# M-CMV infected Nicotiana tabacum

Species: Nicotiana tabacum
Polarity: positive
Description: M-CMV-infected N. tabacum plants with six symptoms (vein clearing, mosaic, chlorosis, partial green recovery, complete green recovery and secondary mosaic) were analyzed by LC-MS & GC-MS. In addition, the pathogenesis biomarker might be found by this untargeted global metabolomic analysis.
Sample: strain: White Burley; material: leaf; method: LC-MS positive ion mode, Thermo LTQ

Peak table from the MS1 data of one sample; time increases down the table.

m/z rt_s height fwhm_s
824.7 354 1.9e4 11
662.4 354 1.9e4 7
810.7 354 1.8e4 5
929.8 354 1.6e4 7
943.8 354 1.5e4 9
902.5 355 2.8e4 8
666.5 355 2.4e4 25
639.6 355 1.4e4 7
209.2 355 1.9e4 14
638.1 356 5.5e4 2
598.9 356 5.0e4 2
789.9 356 3.5e4 6
653.6 356 3.3e4 3
567.5 356 2.6e4 3
914.8 356 2.2e4 9
437.6 356 1.5e4 3
805.9 356 4.8e4 5
638.4 356 4.1e4 2
432.4 356 2.2e4 4
643.6 356 1.7e4 6
970.5 356 1.7e4 3
667.8 357 2.3e4 2
850.7 357 2.0e4 15
662.8 357 2.0e4 4
963.7 357 1.8e4 7
863.6 357 1.8e4 12
637.7 357 1.6e4 8
965.7 357 1.5e4 3
930.9 357 1.4e4 5
645.7 357 1.4e4 7
685.8 357 3.2e4 4
879.1 357 3.2e4 4
892.4 357 2.3e4 12
303.5 357 2.3e4 5
895.8 357 1.6e4 3
896.8 357 1.6e4 5
877.0 357 1.6e4 4
311.3 357 1.5e4 3
871.9 357 1.4e4 3
455.6 357 1.4e4 2
